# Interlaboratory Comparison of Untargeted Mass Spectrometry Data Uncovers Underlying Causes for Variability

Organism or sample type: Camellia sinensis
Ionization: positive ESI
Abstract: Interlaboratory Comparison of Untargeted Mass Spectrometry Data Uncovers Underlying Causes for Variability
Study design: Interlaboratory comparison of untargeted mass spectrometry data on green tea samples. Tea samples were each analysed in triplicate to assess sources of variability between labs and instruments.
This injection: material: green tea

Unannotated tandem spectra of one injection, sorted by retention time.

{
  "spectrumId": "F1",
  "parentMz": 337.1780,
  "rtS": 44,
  "masses": [114.0916, 158.0821, 208.0606, 238.0716, 253.1185, 256.0815, 283.1289, 301.1397, 302.1423, 319.1502],
  "heights": [13, 68, 58, 28, 87, 26, 16, 100, 16, 18]
}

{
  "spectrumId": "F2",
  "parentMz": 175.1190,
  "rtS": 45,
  "masses": [84.0448, 97.9947, 107.0001, 116.0069, 129.1027, 130.0507, 130.0880, 134.9574, 158.0824, 159.0854],
  "heights": [36, 4, 9, 5, 24, 17, 4, 4, 100, 9]
}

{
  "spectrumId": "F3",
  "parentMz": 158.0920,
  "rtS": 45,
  "masses": [72.0447, 76.9993, 84.0438, 85.0285, 86.0039, 97.9952, 107.0005, 107.9987, 116.0061, 130.0878],
  "heights": [18, 17, 18, 35, 24, 51, 100, 19, 80, 49]
}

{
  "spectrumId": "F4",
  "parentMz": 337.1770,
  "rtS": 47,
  "masses": [158.0822, 179.9623, 208.0607, 238.0715, 253.1190, 256.0816, 283.1284, 301.1404, 302.1429, 319.1486],
  "heights": [59, 18, 56, 36, 96, 37, 17, 100, 21, 17]
}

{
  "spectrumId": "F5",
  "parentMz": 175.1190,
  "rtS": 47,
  "masses": [84.0449, 97.9947, 107.0008, 116.0065, 129.1027, 130.0497, 134.9566, 137.0025, 158.0819, 159.0831],
  "heights": [30, 14, 29, 20, 25, 19, 9, 6, 100, 7]
}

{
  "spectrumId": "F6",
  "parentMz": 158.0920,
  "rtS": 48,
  "masses": [76.9986, 79.0199, 85.0275, 86.0037, 97.9697, 97.9947, 107.0007, 108.9947, 116.0053, 130.0870],
  "heights": [22, 9, 13, 22, 14, 44, 100, 9, 95, 16]
}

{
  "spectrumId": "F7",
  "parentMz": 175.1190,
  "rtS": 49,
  "masses": [84.0448, 97.9948, 107.0005, 116.0066, 117.0008, 129.1030, 130.0494, 134.9562, 137.0033, 158.0816],
  "heights": [27, 22, 41, 34, 9, 20, 16, 13, 12, 100]
}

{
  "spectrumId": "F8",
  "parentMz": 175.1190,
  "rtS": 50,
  "masses": [84.0448, 86.0035, 97.9956, 107.0000, 116.0056, 129.1019, 130.0500, 134.9562, 137.0011, 158.0820],
  "heights": [33, 9, 19, 51, 37, 18, 17, 12, 11, 100]
}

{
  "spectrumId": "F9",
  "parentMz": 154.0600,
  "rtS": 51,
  "masses": [72.9372, 79.0221, 92.0497, 93.0342, 97.9940, 106.9996, 108.0455, 113.9642, 116.0057, 136.0397],
  "heights": [54, 8, 6, 14, 27, 57, 29, 100, 60, 38]
}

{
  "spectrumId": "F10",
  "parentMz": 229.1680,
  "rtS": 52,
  "masses": [70.0645, 132.9388, 142.0869, 150.9520, 152.9538, 158.0837, 169.9054, 180.9442, 191.9427, 210.9543],
  "heights": [8, 9, 15, 100, 9, 8, 17, 11, 8, 16]
}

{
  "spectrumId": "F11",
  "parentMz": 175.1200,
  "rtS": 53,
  "masses": [84.0450, 96.9619, 97.9950, 107.0003, 116.0067, 117.9358, 129.1032, 130.0503, 134.9578, 158.0822],
  "heights": [26, 18, 35, 56, 56, 14, 25, 15, 34, 100]
}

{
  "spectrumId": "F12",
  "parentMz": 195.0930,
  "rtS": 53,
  "masses": [110.0744, 113.9638, 115.9382, 118.9260, 133.9489, 134.9565, 135.0449, 136.9328, 138.0667, 139.0698],
  "heights": [5, 10, 6, 29, 41, 20, 6, 10, 100, 6]
}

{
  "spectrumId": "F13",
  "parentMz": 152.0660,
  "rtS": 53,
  "masses": [71.9518, 72.9370, 108.0451, 111.9700, 113.9645, 125.0255, 132.9413, 135.0311, 135.9290, 136.0399],
  "heights": [4, 55, 5, 7, 100, 6, 5, 21, 5, 5]
}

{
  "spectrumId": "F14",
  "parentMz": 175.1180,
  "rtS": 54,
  "masses": [84.0446, 96.9618, 97.9954, 107.0008, 116.0070, 117.9348, 129.1027, 130.0488, 134.9578, 158.0814],
  "heights": [39, 19, 44, 89, 56, 13, 20, 16, 29, 100]
}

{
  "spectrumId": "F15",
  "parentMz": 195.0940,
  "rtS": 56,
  "masses": [72.9372, 110.0721, 113.9648, 115.9378, 118.9248, 133.9486, 134.9566, 136.9325, 138.0668, 139.0702],
  "heights": [10, 9, 20, 5, 27, 40, 24, 9, 100, 6]
}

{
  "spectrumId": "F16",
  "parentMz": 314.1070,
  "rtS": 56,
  "masses": [97.0288, 136.0625, 137.0643, 143.0160, 161.0266, 164.0569, 178.0738, 179.0383, 248.0785, 296.0818],
  "heights": [40, 100, 8, 4, 3, 5, 4, 4, 3, 8]
}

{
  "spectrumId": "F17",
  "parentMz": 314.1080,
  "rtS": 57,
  "masses": [97.0288, 98.0331, 136.0625, 137.0646, 143.0163, 161.0270, 164.0565, 178.0727, 179.0373, 296.0795],
  "heights": [39, 2, 100, 6, 3, 2, 5, 4, 4, 8]
}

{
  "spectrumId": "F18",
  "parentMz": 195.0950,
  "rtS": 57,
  "masses": [72.9373, 113.9652, 115.9389, 118.9255, 133.9490, 134.9552, 135.0447, 136.9327, 138.0664, 139.0697],
  "heights": [5, 7, 8, 24, 39, 18, 7, 9, 100, 6]
}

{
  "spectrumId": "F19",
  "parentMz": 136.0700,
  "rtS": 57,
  "masses": [80.9447, 86.0021, 96.9617, 97.9942, 98.9609, 98.9872, 107.0014, 116.0057, 116.0138, 119.0351],
  "heights": [22, 21, 38, 18, 100, 20, 62, 42, 20, 70]
}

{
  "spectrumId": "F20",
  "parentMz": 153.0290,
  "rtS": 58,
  "masses": [72.9373, 79.0185, 97.0283, 107.0125, 111.9677, 113.9639, 114.9673, 125.0234, 135.0308, 143.0371],
  "heights": [44, 21, 5, 9, 5, 100, 4, 85, 4, 4]
}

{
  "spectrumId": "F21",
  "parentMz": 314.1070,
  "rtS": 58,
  "masses": [97.0291, 125.0234, 136.0624, 137.0659, 143.0169, 153.0183, 164.0602, 165.0192, 178.0730, 296.0793],
  "heights": [42, 5, 100, 8, 6, 12, 9, 9, 5, 7]
}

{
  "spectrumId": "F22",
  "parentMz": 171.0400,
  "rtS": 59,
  "masses": [89.9400, 96.9619, 107.0136, 109.0290, 112.9555, 125.0242, 127.0392, 128.9512, 130.9665, 153.0189],
  "heights": [25, 27, 29, 63, 24, 30, 59, 22, 34, 100]
}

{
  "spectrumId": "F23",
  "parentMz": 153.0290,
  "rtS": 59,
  "masses": [72.9374, 79.0183, 97.0282, 107.0132, 113.9643, 114.9670, 125.0239, 126.0268, 143.0363],
  "heights": [30, 28, 5, 15, 55, 2, 100, 9, 5]
}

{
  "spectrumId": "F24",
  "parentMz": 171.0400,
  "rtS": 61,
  "masses": [81.0336, 89.9398, 96.9611, 107.0128, 109.0288, 112.9566, 125.0234, 127.0396, 130.9660, 153.0185],
  "heights": [14, 12, 12, 31, 56, 14, 34, 52, 12, 100]
}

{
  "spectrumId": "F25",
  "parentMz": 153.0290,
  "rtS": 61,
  "masses": [72.9376, 79.0180, 97.0290, 107.0131, 113.9640, 114.9668, 125.0238, 126.0287, 143.0349],
  "heights": [16, 28, 7, 15, 27, 2, 100, 6, 5]
}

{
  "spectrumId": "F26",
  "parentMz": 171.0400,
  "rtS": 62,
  "masses": [81.0340, 89.9404, 96.9612, 107.0125, 109.0290, 112.9568, 125.0237, 127.0390, 130.9682, 153.0189],
  "heights": [17, 22, 26, 29, 64, 21, 35, 52, 22, 100]
}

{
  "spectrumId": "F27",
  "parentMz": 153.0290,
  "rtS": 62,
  "masses": [72.9374, 73.9387, 79.0179, 97.0288, 107.0134, 111.9708, 113.9640, 125.0237, 126.0275, 143.0356],
  "heights": [33, 3, 27, 6, 14, 3, 73, 100, 7, 5]
}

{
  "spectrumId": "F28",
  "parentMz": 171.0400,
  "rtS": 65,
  "masses": [89.9398, 96.9614, 107.0140, 109.0293, 112.9564, 125.0241, 127.0399, 128.9514, 130.9668, 153.0189],
  "heights": [38, 40, 26, 53, 44, 33, 50, 21, 36, 100]
}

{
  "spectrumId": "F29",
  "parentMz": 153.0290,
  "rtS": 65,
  "masses": [70.9599, 72.9367, 79.0188, 97.0269, 107.0145, 111.9692, 113.9645, 115.9668, 125.0241, 136.0149],
  "heights": [3, 50, 12, 3, 6, 6, 100, 3, 39, 9]
}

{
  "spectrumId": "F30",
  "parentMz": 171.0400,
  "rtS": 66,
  "masses": [89.9400, 96.9613, 107.0124, 109.0289, 112.9570, 125.0247, 127.0389, 128.9510, 130.9667, 153.0191],
  "heights": [44, 45, 29, 63, 58, 27, 45, 23, 46, 100]
}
